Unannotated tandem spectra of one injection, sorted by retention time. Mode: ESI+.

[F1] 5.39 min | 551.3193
strong (>30%): 551.3204
medium (5-30%): 449.2554 549.3766
weak (<5%): 82.9453 169.0511 234.0908 337.0950 344.0854 357.3143 400.2742 451.2694 477.2383 509.3419 513.3585 532.4040 535.4246 548.0430 548.3641

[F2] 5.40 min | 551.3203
strong (>30%): 551.3210
medium (5-30%): 477.2534 549.3077 549.3799 549.4289
weak (<5%): 137.0952 177.1070 199.0843 321.2370 332.1847 338.1092 365.1278 393.3466 398.2621 411.3304 435.3089 492.2412 503.6626

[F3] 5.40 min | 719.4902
strong (>30%): 719.4987
medium (5-30%): 337.1140 339.1246 717.4617
weak (<5%): 113.1301 190.9024 227.1228 233.1751 337.0637 338.1078 342.1493 387.2465 403.2921 410.3154 541.3789 583.3019 604.2482 698.6475

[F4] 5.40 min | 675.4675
strong (>30%): 365.1402 675.4617
medium (5-30%): 337.1039
weak (<5%): 205.1223 280.2322 290.9008 295.0851 410.3277 533.2872 545.2817 633.4286 646.8824 659.4708 666.3093 672.4106 673.4209 673.4499 673.4848

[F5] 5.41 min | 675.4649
strong (>30%): 365.1365 675.4680
medium (5-30%): 338.1076
weak (<5%): 185.1171 243.1245 269.0758 299.1838 311.1120 337.1007 365.0461 366.1428 420.2239 473.3052 503.3214 636.4346 649.3025 661.4693 673.4615

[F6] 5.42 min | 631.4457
strong (>30%): 631.4390
medium (5-30%): 629.3946
weak (<5%): 176.1409 188.1024 193.0744 285.2721 311.2248 337.1087 337.2488 373.1024 422.3489 535.7191 573.3721 586.7543 591.5261 614.2427 629.4374 629.5372

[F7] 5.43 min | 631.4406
strong (>30%): 631.4436
medium (5-30%): 629.4059 629.4385
weak (<5%): 133.0898 236.1209 279.2069 293.2097 319.2247 321.2373 337.0986 337.1432 373.0584 426.3336 428.2592 446.1559 447.4011 485.3275 628.4562

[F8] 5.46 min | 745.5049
strong (>30%): 745.5060
weak (<5%): 112.0148 309.1704 311.2788 339.1162 366.1493 429.2948 429.3723 451.2601 494.2487 518.3934 662.3949 699.2178 741.1121 741.4912 742.5652 743.4955 743.5766

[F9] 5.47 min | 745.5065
strong (>30%): 745.5027
weak (<5%): 125.0938 137.0479 185.1170 191.1099 195.0966 196.9798 269.1994 337.1068 338.1096 373.2255 384.3404 393.9214 395.3006 497.3697 585.8607 660.9299 743.5386

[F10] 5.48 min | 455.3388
strong (>30%): 455.3384
medium (5-30%): 111.1144 121.0974 218.9328 262.1508 271.1750 310.3028 338.3045 365.3290 400.0590 408.3810 413.3458 423.8124 437.3410 438.3484 453.3461
weak (<5%): 374.2315 452.3152

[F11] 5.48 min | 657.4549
strong (>30%): 657.4536
weak (<5%): 207.0942 217.1129 310.2925 318.1174 337.0929 412.3057 455.3405 481.3339 490.3416 513.8400 519.2777 571.1790 619.2345 634.8385 654.5188 655.2747 655.4259

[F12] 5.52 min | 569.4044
strong (>30%): 569.4035
weak (<5%): 193.1912 238.0355 239.1552 279.0633 285.9255 286.0538 310.3293 337.1047 380.2100 419.3456 490.0260 541.2571 566.3936 566.5596 566.5902 567.2869 567.5357

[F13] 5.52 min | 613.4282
strong (>30%): 613.4298
medium (5-30%): 327.0159 580.4645 597.4448 611.3817
weak (<5%): 127.0403 153.0822 160.9857 294.2527 337.1694 355.0639 491.3548 499.2976 561.1044 587.9799 610.3146 610.9055 611.4265

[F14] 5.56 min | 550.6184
strong (>30%): 550.6257
medium (5-30%): 296.3037 337.1035 382.1472 411.2287 510.0808 511.3322 512.2529 513.2170 527.2775 547.3403 548.0535
weak (<5%): 95.0823 177.1093 309.2706 349.2896 385.3217 515.3073

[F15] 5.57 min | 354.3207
strong (>30%): 331.3021 354.3179
medium (5-30%): 77.0010 88.0352 95.0149 101.0395 111.1184 113.0748 117.0699 118.0742 121.0706 122.0640 129.0709 141.1062 295.2784 313.2890 332.3107 333.8340

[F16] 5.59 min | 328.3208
strong (>30%): 326.3805 328.3251
medium (5-30%): 100.0742 114.0880 121.0998 125.0943 128.1056 137.0882 149.0561 156.1364 161.0971 193.1602 227.1845 243.8749 251.2350 287.1323 290.2271 294.2862

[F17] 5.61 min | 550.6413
strong (>30%): 163.0722 175.1043 178.0642 191.1444 199.1003 213.1159 239.1368 244.1497 251.1626 268.1601 350.9679 377.3181 409.3127 427.2319 481.1299 490.3282 512.4210 549.0043

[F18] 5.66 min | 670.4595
strong (>30%): 670.4508
medium (5-30%): 121.0174 183.2128 215.1825 225.0557 230.1763 233.1908 302.7136 350.8007 429.0892 565.4861 567.4374 587.9813 621.2776 667.4310 667.4767 667.6496 668.4925

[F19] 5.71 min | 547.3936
strong (>30%): 207.0989 282.1383 547.3968
medium (5-30%): 87.0509 191.1434 221.1182 235.1288 235.1619 239.1489 251.1645 319.2251 331.3015 337.0992 383.3825 411.3591 492.0369 545.3685 545.4153

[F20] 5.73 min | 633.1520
strong (>30%): 633.1511
medium (5-30%): 223.0635 357.0748 372.1055 373.1188 374.1060 630.4592
weak (<5%): 175.1006 210.1036 285.0153 322.1518 337.1036 355.0822 371.0964 373.0942 629.4290 629.4915 631.4556

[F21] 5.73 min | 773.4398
strong (>30%): 337.1028 459.3262 460.3234
medium (5-30%): 151.1101 153.0931 273.1891 300.7567 393.2181 461.3251 769.6691 770.5857 771.4891 771.5725
weak (<5%): 314.3135 319.0364 459.2154 473.1752 491.4888

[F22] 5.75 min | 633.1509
strong (>30%): 633.1520
medium (5-30%): 371.0994 372.1011 373.1035 447.1192 631.4498
weak (<5%): 223.0634 224.0648 226.0455 297.0869 299.0555 355.0711 357.0607 359.0264 446.1251 448.1147 615.4932 630.4619

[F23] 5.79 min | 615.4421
strong (>30%): 613.4702 615.4468
medium (5-30%): 171.1001 284.8260 297.8903 317.2060 319.2282 327.2585 328.2444 333.3021 449.3192 449.3998 478.0065 556.1684 613.3198 613.3663
weak (<5%): 337.2262 353.1722

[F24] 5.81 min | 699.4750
strong (>30%): 699.4733
medium (5-30%): 115.0739 149.0939 186.1249 223.1361 226.0106 244.1735 299.1441 319.1877 343.1485 383.2004 415.3660 427.2942 622.9000 679.4739 695.4987 697.5259 697.6350

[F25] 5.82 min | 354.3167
strong (>30%): 313.2943 331.3023 332.3077
medium (5-30%): 115.0507 115.0751 117.0705 125.1260 139.1480 145.1014 161.0974 174.1186 177.1623 201.1555 275.2423 295.2823 310.2133 315.2910 349.3155

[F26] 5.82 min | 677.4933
strong (>30%): 337.1072 365.1365 366.1407
medium (5-30%): 117.0925 137.1040 155.0965 166.1366 322.2262 358.7243 367.2704 534.3265 643.3955 675.4573 675.4868
weak (<5%): 179.1098 233.1771 339.1191 498.9038

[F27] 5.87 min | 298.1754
strong (>30%): 116.9744 135.0774 137.0947 141.0888 141.1264 151.1412 161.1302 170.0998 191.1422 210.1137 214.1170 217.1392 233.8976 253.1819 257.9182 259.8806 273.8894 281.0551

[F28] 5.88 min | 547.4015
strong (>30%): 191.1453 199.1293 207.0913 219.0996 221.1437 249.3085 282.1457 284.1507 298.3539 313.2677 333.2264 336.1336 359.2991 393.2784 457.2697 498.3764 503.5474 545.0146

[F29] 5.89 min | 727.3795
strong (>30%): 337.1064
medium (5-30%): 338.1096
weak (<5%): 87.0431 99.0790 117.0901 215.1572 337.0455 339.1106 463.3455 572.4128 685.4396 686.9262 723.3938 724.4015 724.4824 725.0085 725.4571 725.5281

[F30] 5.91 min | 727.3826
strong (>30%): 337.1041
medium (5-30%): 117.0896 338.1099
weak (<5%): 87.0426 108.0850 137.1044 177.1170 186.1317 317.9002 339.1116 413.2643 724.5305 725.4163 725.5087 725.5599

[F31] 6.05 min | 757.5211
strong (>30%): 757.5192
medium (5-30%): 117.0797 157.1024 161.9404 214.0299 215.1744 301.0607 310.0681 323.1507 380.2560 402.2569 441.2612 445.2172 498.9617 624.9221 644.4236 754.5219 755.5396

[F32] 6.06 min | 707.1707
strong (>30%): 707.1673
medium (5-30%): 297.0839 299.0722 355.0743 357.0654 365.1361 367.1523 371.1188 372.1051 373.0983 447.1169
weak (<5%): 221.0887 223.0668 225.0468 298.0831 337.1077 374.1014 445.1336

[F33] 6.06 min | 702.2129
strong (>30%): 223.0670 299.0703 355.0720 371.1033 372.1038 373.1038 429.0908 445.1253
medium (5-30%): 281.0490 285.0117 297.0809 356.0710 357.0724 359.0294 360.0384 365.1383 430.1009 447.1321

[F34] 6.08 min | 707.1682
strong (>30%): 707.1672
medium (5-30%): 337.1087 357.0668 365.1375 375.0809 431.0823 447.1180
weak (<5%): 223.0649 225.0454 343.0232 355.0753 356.0649 362.0251 366.1268 371.1015 372.0855 373.0956 446.1213

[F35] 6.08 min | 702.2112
strong (>30%): 223.0637 225.0471 285.0060 299.0567 355.0703 356.0707 371.1023 429.0872 445.1154 447.1231
medium (5-30%): 224.0685 297.0791 357.0693 359.0345 360.0311 365.1306 372.1274 373.0943

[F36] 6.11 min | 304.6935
strong (>30%): 139.9846 141.9836 143.9807 171.9763 191.1071 293.1872 293.6936 303.1537
medium (5-30%): 85.1015 116.9713 150.9564 155.0926 241.8763 259.2110 273.1863 285.1896 296.1829 297.8975

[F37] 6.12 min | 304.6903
strong (>30%): 139.9841 171.9796 173.9731 293.1817 303.1355
medium (5-30%): 141.9831 158.9592 167.9953 168.1047 176.9750 191.0958 192.1069 199.1153 243.1771 286.0946 292.1985 294.6816 295.1716

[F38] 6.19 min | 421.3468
strong (>30%): 217.1611 421.3502
medium (5-30%): 80.0253 85.0970 127.1466 149.0190 149.0953 162.9776 167.0373 175.1438 180.9815 217.1998 218.1623 271.2486 353.2998 372.8365 419.1878 419.2630

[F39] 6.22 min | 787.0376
strong (>30%): 787.0351
medium (5-30%): 104.1026 186.1231 213.1590 236.1641 337.1015 389.2804 441.7925 447.2924 447.3283 503.3193 566.3805 749.5159 783.1741 783.6096 784.5452 785.1721 785.5314

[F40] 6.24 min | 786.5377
strong (>30%): 786.5401
medium (5-30%): 101.0920 244.1644 273.1882 337.1103 367.1974 371.7215 423.3705 445.2472 449.2330 461.2886 462.9534 523.4732 574.3891 617.4564 681.8439 783.5936 784.5918

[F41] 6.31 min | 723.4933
strong (>30%): 607.3946 663.4523 664.4540 685.4316
medium (5-30%): 117.0891 175.1354 495.2680 496.2676 551.3274 608.3949 665.4602 686.4390
weak (<5%): 87.0401 233.1752 337.1104 439.2016 552.3191 666.4708

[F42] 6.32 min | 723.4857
strong (>30%): 607.3899 663.4539 664.4576 685.4321
medium (5-30%): 439.2031 495.2644 551.3312 552.3347 608.3900 665.4604 686.4425
weak (<5%): 117.0872 327.0773 383.1430 496.2665 553.3508 609.3982 687.4615

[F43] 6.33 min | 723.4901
strong (>30%): 607.3895 663.4547 664.4556 685.4358
medium (5-30%): 327.0822 383.1426 439.2058 495.2653 496.2809 551.3272 552.3396 608.3970 665.4534 686.4434
weak (<5%): 117.0887 175.1325 553.3374 609.3936

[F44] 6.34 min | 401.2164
strong (>30%): 352.6803 353.1761
medium (5-30%): 127.0318 133.0667 199.0757 262.0479 295.9833 306.9809 312.9237 317.9879 326.9865 350.0049 353.6812 354.1808 357.9868 360.1946 374.2007 399.3073

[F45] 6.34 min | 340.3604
strong (>30%): 163.0748 338.1085 340.3604
medium (5-30%): 105.0320 115.9598 127.0257 140.1146 142.1176 164.0776 173.0049 175.9869 188.1961 197.0810 201.1297 261.8921 303.3109 337.1033

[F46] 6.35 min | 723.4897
strong (>30%): 607.3911 663.4547 664.4563
medium (5-30%): 439.2036 495.2668 551.3307 552.3309 608.3967 665.4617 685.4355 686.4382
weak (<5%): 383.1433 496.2695 497.2708 609.4003 687.4394

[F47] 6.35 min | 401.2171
strong (>30%): 352.6793 353.1847
medium (5-30%): 115.9620 159.0309 163.0739 277.9684 329.2325 353.6783 354.1796 354.6778 357.9950 360.1903 373.9646 378.0101 387.0050 390.2073 399.3095 399.3423

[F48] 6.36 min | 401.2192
strong (>30%): 115.9625 352.6808 378.0027 399.3115
medium (5-30%): 117.9575 135.9722 163.0771 336.9999 353.1785 353.6771 354.1743 360.1920 368.0037 378.9877 380.7062 389.7146 399.2522 399.3693

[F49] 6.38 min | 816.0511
strong (>30%): 663.4531 816.0627
medium (5-30%): 150.1154 190.8864 215.1526 283.0481 309.2312 325.1819 325.2172 357.0639 429.0941 438.3028 505.3648 522.3514 664.4545 667.6757 668.0849 813.0600

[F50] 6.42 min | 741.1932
strong (>30%): 149.0422 239.0957 299.0614 300.0606 355.0725 359.0303 415.0364 429.0883 430.0971 503.1133 504.1075
medium (5-30%): 225.0398 281.0535 301.0605 344.9773 356.0658 360.0307 505.1078

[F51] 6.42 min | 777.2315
strong (>30%): 223.0631 281.0514 299.0628 355.0665 356.0754 357.0698 359.0306 371.1025 372.1034 445.1204
medium (5-30%): 149.0453 225.0407 297.0814 429.0869 431.0854 446.1216 447.1159 505.1046

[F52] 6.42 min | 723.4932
strong (>30%): 607.3923 663.4524 664.4565 685.4352
medium (5-30%): 439.2018 495.2677 496.2707 551.3239 552.3417 608.3933 609.3934 665.4624 686.4420
weak (<5%): 307.1167 327.0816 383.1429 440.2077 543.7825

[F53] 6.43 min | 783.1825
strong (>30%): 781.1870 783.1804
medium (5-30%): 115.9538 124.0853 224.0709 281.0470 291.2049 356.0665 358.0685 359.0239 369.2270 372.0923 374.1032 406.3034 431.0950 439.2322 663.4402 664.4582

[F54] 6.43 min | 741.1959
strong (>30%): 299.0616 300.0662 355.0668 429.0879 430.0916 503.1080 504.1097
medium (5-30%): 167.0571 239.0946 281.0516 301.0623 357.0686 359.0274 360.0279 361.0313 415.0355 431.0853 505.1115

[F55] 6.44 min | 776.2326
strong (>30%): 355.0695 371.1021
medium (5-30%): 223.0655 281.0500 285.0073 297.0838 299.0636 301.0616 337.1024 356.0690 357.0740 359.0312 372.1072 429.0967 445.1243 446.1203 447.1212 503.1060

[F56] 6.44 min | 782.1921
strong (>30%): 356.0682 782.1849
medium (5-30%): 124.0859 224.0628 283.0337 301.0658 354.9955 355.0631 355.0903 357.0485 357.0768 372.1020 445.1211 446.1125 447.1217 505.1026 663.4521 779.5618

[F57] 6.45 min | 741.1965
strong (>30%): 299.0630 300.0655 359.0294 503.1011 504.1089
medium (5-30%): 149.0419 167.0546 175.1318 239.0951 281.0534 341.0249 355.0717 356.0740 415.0409 429.0791 430.0915 433.2984 505.1124

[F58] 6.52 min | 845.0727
strong (>30%): 842.5996 845.0777
medium (5-30%): 159.1348 191.1832 215.1492 237.1417 260.1593 331.7377 337.0934 349.2559 406.3275 418.2994 449.2902 451.0360 737.5226 793.5229 818.4463 843.5600

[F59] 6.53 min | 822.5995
strong (>30%): 117.0886 137.1049 175.1316 204.1549 233.1764
medium (5-30%): 99.0777 108.0820 115.0728 118.0896 195.1430 231.1577 252.1820 291.2155 320.7300 337.1060 349.2570 367.2719 425.3115

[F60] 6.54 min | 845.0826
strong (>30%): 845.0921
medium (5-30%): 124.0893 157.1046 191.9006 273.1891 304.0511 321.1680 389.2438 399.8130 485.8376 493.3350 503.9748 576.3668 671.9650 679.4794 818.9167 843.1521 843.5662

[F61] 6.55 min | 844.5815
strong (>30%): 844.5778
medium (5-30%): 117.9601 273.2160 302.2104 303.1845 355.0561 717.4702 798.8101 832.2585 841.0591 842.1000
weak (<5%): 181.1101 247.0487 302.6995 365.1397 388.9703 447.2897 737.5004

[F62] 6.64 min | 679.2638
strong (>30%): 337.1054 365.1367
medium (5-30%): 366.1406
weak (<5%): 149.0602 175.1310 207.0184 227.2175 338.1041 338.9649 367.1393 368.1825 435.0262 453.0177 496.2747 511.2809 523.0446 550.6923 614.6661

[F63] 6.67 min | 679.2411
strong (>30%): 337.1049 365.1393
medium (5-30%): 338.1096 365.0939 366.1403
weak (<5%): 83.0576 178.0457 181.0430 248.2373 293.2077 333.2366 338.0746 442.0252 442.3148 463.9579 498.1025 510.1660 607.3945

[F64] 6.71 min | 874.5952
strong (>30%): 117.0734 117.0905 173.1131 244.1622 337.1080 355.0733 365.1397 401.4726 415.2763 565.0207 807.0146 822.7225 837.3658 871.1083 871.6720 872.1407 872.5942 873.0751

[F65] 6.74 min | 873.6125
strong (>30%): 157.0991 185.1160 208.1109 247.8265 337.1058 343.9711 355.2009 389.7751 505.3356 621.4164 676.9670 699.4686 790.0157 833.8408 871.1107 871.5605 871.6161 871.8162

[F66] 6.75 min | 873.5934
strong (>30%): 873.5973
medium (5-30%): 87.0397 235.1684 244.1606 261.1409 291.2208 302.2031 360.1562 380.7070 438.7562 505.3281 621.4377 679.4586 861.0876 870.9212 871.1149 871.1554 871.6494

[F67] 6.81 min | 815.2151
strong (>30%): 355.0718 356.0680
medium (5-30%): 149.0418 167.0567 186.1273 221.0882 239.0972 247.8297 281.0548 285.0160 299.0668 301.0576 357.0689 361.0205 415.0273 503.1136 578.1217 753.9676

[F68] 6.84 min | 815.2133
strong (>30%): 355.0710
medium (5-30%): 149.0436 221.0832 239.0977 240.0949 241.0942 281.0472 285.0084 299.0587 300.0698 337.1091 356.0728 357.0640 359.0391 373.0779 429.0871 503.1095 577.1245

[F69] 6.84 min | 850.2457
strong (>30%): 285.0102 355.0765 371.1014 372.1044 445.1199
medium (5-30%): 139.0766 223.0645 286.0095 299.0656 300.0624 356.0738 357.0711 359.0207 373.0944 429.1053 430.0944 446.1232 503.1121

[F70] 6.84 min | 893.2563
strong (>30%): 299.0585 355.0706 356.0716 371.0987 429.0923 445.1193
medium (5-30%): 223.0639 239.0976 281.0495 297.0864 357.0735 359.0263 372.1028 373.0974 415.0394 503.1082 504.1059 577.1190

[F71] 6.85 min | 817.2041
strong (>30%): 355.0674 356.0721 357.0663
medium (5-30%): 149.0621 157.1223 221.0821 240.0989 241.0863 281.0496 287.0090 299.0608 337.1035 359.0199 408.2657 429.0873 446.9860 503.1006 504.1088

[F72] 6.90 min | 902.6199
strong (>30%): 902.6159
medium (5-30%): 158.0882 175.1279 232.0005 277.1850 327.9875 338.1101 371.2408 429.2616 439.1819 742.7788 757.3979 850.1638 857.6458 862.4977 899.1469 899.3677 899.6188

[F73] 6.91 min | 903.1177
strong (>30%): 903.1213
medium (5-30%): 87.0391 115.9602 117.0854 215.1463 255.1188 303.7079 375.1117 389.0584 561.3583 622.0435 679.4321 733.0585 814.2077 863.9589 887.4383 898.9943 900.6489

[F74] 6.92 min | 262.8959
strong (>30%): 261.1315
weak (<5%): 156.0512 215.8898 233.8918 243.8876 253.9121 261.0810

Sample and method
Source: Homo sapiens
MS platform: maXis
Clinical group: healthy
Material: feces
Project: DrugMetabolism
Keywords: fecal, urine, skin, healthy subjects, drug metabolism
